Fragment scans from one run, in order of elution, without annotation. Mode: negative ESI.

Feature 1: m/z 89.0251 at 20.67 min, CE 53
Peak m/z  Abund %
89.0251  100.0
53.3179  2.3

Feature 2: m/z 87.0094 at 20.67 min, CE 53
Peak m/z  Abund %
87.0095  100.0
56.6699  26.6
63.8714  24.4
51.2104  24.3
70.1101  22.9

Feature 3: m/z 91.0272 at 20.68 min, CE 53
Peak m/z  Abund %
55.7812  100.0
67.4027  89.9
61.4515  89.4
60.0815  79.8

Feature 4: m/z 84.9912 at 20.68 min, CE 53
Peak m/z  Abund %
84.9913  100.0
60.1486  15.7
73.4388  15.2
60.2994  12.8
78.6350  12.7
53.0856  11.8
53.7187  11.4
55.4346  11.4
54.6114  10.7

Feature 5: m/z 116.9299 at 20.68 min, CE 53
Peak m/z  Abund %
99.9268  100.0
116.9299  47.0
91.9884  17.8
95.1067  17.7
59.0139  14.3

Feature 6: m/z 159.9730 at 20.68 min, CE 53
Peak m/z  Abund %
61.9883  100.0
141.8693  14.0
91.9913  4.8
149.0477  3.9
59.9646  3.6
110.0319  3.2

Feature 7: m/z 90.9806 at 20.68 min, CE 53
Peak m/z  Abund %
78.0937  100.0
80.7393  81.9
77.0563  78.4
78.4766  78.1
62.1171  76.6
65.4156  75.6
50.1422  73.8
67.8406  69.0
60.1912  68.6

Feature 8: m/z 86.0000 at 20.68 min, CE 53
Peak m/z  Abund %
86.0002  100.0
62.4265  26.8
84.0991  21.9
55.3109  21.6

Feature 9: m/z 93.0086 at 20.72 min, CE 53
Peak m/z  Abund %
71.1271  100.0
70.4504  99.5
73.8639  99.4
62.5094  94.9
65.0145  94.3

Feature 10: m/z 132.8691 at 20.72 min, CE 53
Peak m/z  Abund %
132.8692  100.0
68.9958  41.6
112.9872  3.7
80.0264  3.3
66.0919  3.3
54.9233  3.1

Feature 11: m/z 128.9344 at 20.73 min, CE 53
Peak m/z  Abund %
84.9436  100.0
91.9918  9.7
74.3053  6.1
50.6655  6.0
54.6252  5.8
71.2063  5.7
66.3206  5.6
72.6220  5.3
65.9458  5.2

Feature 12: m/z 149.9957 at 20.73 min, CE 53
Peak m/z  Abund %
91.9900  100.0
149.9950  63.7
76.9585  48.6
77.0367  47.8
71.9892  44.4
78.8970  43.6

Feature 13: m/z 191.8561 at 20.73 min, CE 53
Peak m/z  Abund %
61.9884  100.0
145.8633  45.0
163.8745  41.4
91.9881  7.6

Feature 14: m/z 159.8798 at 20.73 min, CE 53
Peak m/z  Abund %
61.9884  100.0
141.8694  14.6
159.8798  9.6
109.9688  3.2
87.9387  3.1
64.0534  2.8

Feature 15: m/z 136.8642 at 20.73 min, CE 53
Peak m/z  Abund %
136.8640  100.0
93.0357  30.4
91.9887  13.4
111.1519  9.8
85.8881  7.8

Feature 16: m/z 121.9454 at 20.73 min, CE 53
Peak m/z  Abund %
61.9883  100.0
94.0305  38.6
75.0611  17.1
114.8605  15.5
63.0414  14.1

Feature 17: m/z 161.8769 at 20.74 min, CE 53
Peak m/z  Abund %
61.9884  100.0
143.8667  39.1
161.8772  23.6
58.0799  12.5
50.0537  10.8

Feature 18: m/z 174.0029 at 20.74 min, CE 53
Peak m/z  Abund %
61.9884  100.0
91.9899  12.8
59.2850  9.7
163.4455  8.6
60.7308  8.0
52.6014  7.7
54.4375  6.2

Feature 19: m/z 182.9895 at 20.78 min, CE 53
Peak m/z  Abund %
68.9958  100.0
112.9870  25.6

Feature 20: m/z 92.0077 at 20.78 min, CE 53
Peak m/z  Abund %
65.0145  100.0
77.2872  67.3
65.6966  65.3
77.9286  62.8
60.1874  57.9
68.7847  56.3
56.8411  56.1
79.6765  55.5

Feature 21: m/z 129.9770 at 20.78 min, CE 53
Peak m/z  Abund %
61.9883  100.0
91.9907  2.3

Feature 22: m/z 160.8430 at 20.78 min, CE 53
Peak m/z  Abund %
160.8433  100.0
91.9900  17.8
61.9886  11.4
85.8808  10.7
140.1403  10.3
103.0343  9.9
51.9912  7.8

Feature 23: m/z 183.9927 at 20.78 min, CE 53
Peak m/z  Abund %
68.9958  100.0
69.9993  54.0
113.9904  19.3
91.9907  11.7
112.9876  8.8
117.0856  8.6
120.8536  7.9

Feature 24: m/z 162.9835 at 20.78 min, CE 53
Peak m/z  Abund %
61.9882  100.0
118.9936  45.1
70.9658  14.7
58.9802  13.8

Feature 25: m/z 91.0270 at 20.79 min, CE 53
Peak m/z  Abund %
66.6679  100.0

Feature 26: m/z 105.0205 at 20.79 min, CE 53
Peak m/z  Abund %
59.0138  100.0
91.9925  17.6
60.8240  10.9
86.7074  10.7
65.5790  10.4
61.4714  9.3
59.3426  8.8
58.1443  8.7
54.2658  8.5

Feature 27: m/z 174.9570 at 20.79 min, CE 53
Peak m/z  Abund %
118.9678  100.0
96.9918  66.7
91.9903  58.4
58.9973  39.5

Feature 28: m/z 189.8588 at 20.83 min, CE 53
Peak m/z  Abund %
61.9883  100.0
143.8665  56.2
161.8772  39.3
189.8600  6.2

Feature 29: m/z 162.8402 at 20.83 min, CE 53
Peak m/z  Abund %
162.8404  100.0
61.9883  94.8
118.9938  35.3
86.3704  15.7
59.6049  15.2
66.7973  12.7

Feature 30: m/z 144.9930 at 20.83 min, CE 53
Peak m/z  Abund %
80.9964  100.0
98.9732  54.3
78.9663  41.6
91.9925  28.2
91.9876  23.5
108.9507  21.4
107.8630  20.6
80.0687  15.8

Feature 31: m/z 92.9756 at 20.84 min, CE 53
Peak m/z  Abund %
65.0147  100.0
73.9642  84.7

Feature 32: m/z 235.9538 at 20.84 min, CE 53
Peak m/z  Abund %
61.9883  100.0
91.9926  2.6
107.9400  2.4
58.6351  2.3

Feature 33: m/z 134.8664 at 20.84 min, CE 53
Peak m/z  Abund %
134.8667  100.0
89.0255  6.2
91.9911  5.9
129.0148  4.6
67.9104  3.9
59.9053  3.3

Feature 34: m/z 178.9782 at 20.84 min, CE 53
Peak m/z  Abund %
84.9912  100.0
158.2468  6.5
74.8239  6.2
66.6647  6.1
81.7783  5.8
50.8701  4.8

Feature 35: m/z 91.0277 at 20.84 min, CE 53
Peak m/z  Abund %
58.2499  100.0
76.7475  98.3
56.7644  94.0
52.9779  92.7

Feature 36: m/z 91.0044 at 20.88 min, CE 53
Peak m/z  Abund %
57.5997  100.0
52.4529  93.4
58.1072  87.6

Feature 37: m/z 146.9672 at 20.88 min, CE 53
Peak m/z  Abund %
61.9883  100.0

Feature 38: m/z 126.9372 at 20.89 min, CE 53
Peak m/z  Abund %
82.9466  100.0
78.4945  5.0
115.2788  4.6
111.9309  4.2
51.1945  3.2

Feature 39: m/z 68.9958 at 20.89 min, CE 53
Peak m/z  Abund %
63.8720  100.0

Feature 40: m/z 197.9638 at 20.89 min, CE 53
Peak m/z  Abund %
61.9883  100.0
68.9958  23.7
103.9778  7.9
91.9921  5.2
67.0499  2.9

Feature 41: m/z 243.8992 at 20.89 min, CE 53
Peak m/z  Abund %
61.9883  100.0
103.9217  8.6
243.8993  8.0
91.9903  4.9
57.9811  3.5

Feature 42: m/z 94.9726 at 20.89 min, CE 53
Peak m/z  Abund %
91.9917  100.0
63.4871  73.4
79.6936  65.4
86.6056  54.9
54.5249  52.2

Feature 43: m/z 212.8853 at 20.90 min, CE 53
Peak m/z  Abund %
120.9006  100.0
61.9883  94.0
184.9039  29.2
68.9957  24.8
156.9276  16.5
188.9662  16.4

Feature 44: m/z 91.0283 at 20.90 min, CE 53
Peak m/z  Abund %
59.6871  100.0
55.8007  97.2
53.4697  94.9
75.6709  93.5
54.2582  90.1
59.2245  82.9

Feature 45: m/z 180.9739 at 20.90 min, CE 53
Peak m/z  Abund %
83.0256  100.0
92.9207  91.4
68.9959  78.7
53.3630  46.6

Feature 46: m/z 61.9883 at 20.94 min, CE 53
Peak m/z  Abund %
61.9883  100.0

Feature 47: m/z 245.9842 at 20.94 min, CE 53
Peak m/z  Abund %
61.9883  100.0

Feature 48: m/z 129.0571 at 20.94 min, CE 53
Peak m/z  Abund %
84.9437  100.0
91.9906  11.9
92.0140  8.0
52.0476  6.7

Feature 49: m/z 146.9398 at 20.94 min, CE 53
Peak m/z  Abund %
61.9883  100.0

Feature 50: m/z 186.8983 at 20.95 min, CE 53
Peak m/z  Abund %
61.9883  100.0
122.8958  50.6
136.1679  6.9
78.9601  5.2

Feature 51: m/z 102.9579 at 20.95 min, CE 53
Peak m/z  Abund %
59.0138  100.0
57.0345  41.9
91.9905  40.9

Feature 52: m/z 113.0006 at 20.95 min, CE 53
Peak m/z  Abund %
68.9958  100.0

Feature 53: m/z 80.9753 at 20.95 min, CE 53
Peak m/z  Abund %
57.1068  100.0
73.8392  96.9
67.1926  90.7
62.7291  79.5

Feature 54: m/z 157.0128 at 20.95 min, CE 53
Peak m/z  Abund %
89.0252  100.0
91.9915  45.3
102.0267  33.5
59.9112  29.1
55.0820  25.4

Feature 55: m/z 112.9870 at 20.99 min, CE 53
Peak m/z  Abund %
68.9959  100.0
112.9871  3.5

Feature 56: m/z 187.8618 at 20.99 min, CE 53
Peak m/z  Abund %
61.9883  100.0
141.8695  53.8
159.8800  40.5
187.8618  6.0

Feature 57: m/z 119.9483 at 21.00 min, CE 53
Peak m/z  Abund %
61.9883  100.0
108.1350  4.5
87.9333  3.7
88.0178  3.6

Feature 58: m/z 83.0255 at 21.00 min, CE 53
Peak m/z  Abund %
83.0256  100.0
75.1158  7.2
77.5366  7.1
57.7768  6.6
79.3610  6.6
65.7906  5.9
56.7053  5.9

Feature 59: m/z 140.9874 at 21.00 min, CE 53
Peak m/z  Abund %
91.9917  100.0
69.7594  37.8
50.1351  32.4
68.9959  31.1

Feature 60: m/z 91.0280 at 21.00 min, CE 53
Peak m/z  Abund %
53.6605  100.0
60.9754  81.0

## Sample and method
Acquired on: Thermo Q Exactive Orbitrap
Study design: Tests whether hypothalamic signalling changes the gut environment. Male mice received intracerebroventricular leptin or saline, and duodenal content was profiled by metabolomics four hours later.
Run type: blank
Study: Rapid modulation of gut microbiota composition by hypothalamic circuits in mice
